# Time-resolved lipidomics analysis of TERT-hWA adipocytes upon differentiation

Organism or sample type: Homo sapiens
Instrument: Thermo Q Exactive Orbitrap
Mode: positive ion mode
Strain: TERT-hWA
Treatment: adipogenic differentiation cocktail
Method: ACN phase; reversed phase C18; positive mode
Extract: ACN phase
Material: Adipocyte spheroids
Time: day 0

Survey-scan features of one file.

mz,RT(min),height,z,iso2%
316.249,12.83,3.7e4,-,-
397.184,12.83,3.6e4,-,-
319.285,12.83,3.4e4,-,-
768.553,12.92,8.9e4,-,-
455.314,12.92,4.3e4,-,-
276.879,12.92,4.0e4,-,-
811.669,12.97,1.3e5,1,-
488.504,12.97,6.8e4,-,-
367.173,12.97,4.6e4,-,-
283.116,13.01,4.2e4,-,-
784.584,13.01,4.1e4,-,-
480.158,13.06,4.2e4,-,-
421.889,13.06,4.0e4,-,-
419.352,13.10,9.7e4,-,-
759.639,13.10,8.6e4,1,-
276.119,13.10,4.6e4,-,-
590.552,13.15,8.8e4,-,-
943.737,13.15,8.5e4,1,-
305.245,13.15,4.2e4,-,-
393.287,13.15,3.9e4,-,-
260.194,13.15,3.8e4,-,-
448.350,13.15,3.3e4,-,-
785.654,13.19,9.8e4,1,-
780.591,13.19,5.1e4,-,-
750.560,13.19,4.3e4,-,-
536.879,13.19,4.0e4,-,-
375.067,13.19,3.6e4,-,-
277.178,13.19,3.5e4,-,-
786.254,13.23,1.0e5,-,-
787.255,13.28,8.6e4,-,-
408.311,13.28,4.2e4,-,-
267.232,13.28,3.6e4,-,-
431.238,13.32,4.4e4,-,-
462.147,13.37,6.7e4,-,-
429.319,13.37,4.4e4,-,-
406.330,13.37,4.0e4,-,-
384.348,13.37,3.7e4,-,-
271.227,13.41,4.3e4,-,-
273.139,13.46,4.1e4,-,-
638.657,13.50,1.3e5,1,-
652.673,13.50,1.3e5,1,-
596.610,13.50,9.1e4,-,-
799.670,13.50,6.2e4,-,-
624.641,13.50,5.9e4,-,-
265.142,13.50,4.4e4,-,-
355.281,13.50,4.4e4,-,-
343.173,13.55,4.6e4,-,-
635.881,13.55,4.0e4,-,-
297.169,13.55,3.9e4,-,-
495.834,13.55,3.9e4,-,-
1032.773,13.55,3.8e4,-,-
255.121,13.55,3.5e4,-,-
312.253,13.59,4.6e4,-,-
538.801,13.59,3.4e4,-,-
612.557,13.64,9.9e4,-,-
318.228,13.64,5.5e4,-,-
293.136,13.64,3.9e4,-,-
606.788,13.64,3.8e4,-,-
730.575,13.68,9.1e4,-,-
328.248,13.68,4.5e4,-,-
309.284,13.68,4.1e4,-,-
453.326,13.73,1.1e5,-,-
591.497,13.77,9.4e4,-,-
568.471,13.77,4.7e4,-,-
502.520,13.77,4.7e4,-,-
336.238,13.77,4.1e4,-,-
402.358,13.82,5.1e4,-,-
335.175,13.82,4.6e4,-,-
400.828,13.82,4.3e4,-,-
346.032,13.86,4.2e4,-,-
286.274,13.90,4.8e4,-,-
431.239,13.90,4.6e4,-,-
672.527,13.90,3.8e4,-,-
820.779,13.95,4.9e4,-,-
468.891,13.99,4.9e4,-,-
350.218,13.99,4.9e4,-,-
536.879,13.99,4.4e4,-,-
271.227,13.99,4.2e4,-,-
320.244,13.99,4.0e4,-,-
360.311,13.99,3.7e4,-,-
421.889,13.99,3.6e4,-,-
384.348,13.99,3.6e4,-,-
404.265,13.99,3.3e4,-,-
271.033,14.08,7.0e4,-,-
797.628,14.13,1.0e5,-,-
792.672,14.13,6.4e4,-,-
260.194,14.13,3.9e4,-,-
296.207,14.13,3.6e4,-,-
255.121,14.13,3.5e4,-,-
390.249,14.17,3.6e4,-,-
294.264,14.17,3.4e4,-,-
835.667,14.22,4.5e4,-,-
383.169,14.22,3.7e4,-,-
513.372,14.26,3.8e4,-,-
538.800,14.26,3.7e4,-,-
635.880,14.26,3.4e4,-,-
293.136,14.31,3.8e4,-,-
407.282,14.35,3.6e4,-,-
342.301,14.40,4.9e4,-,-
787.842,14.40,4.9e4,-,-
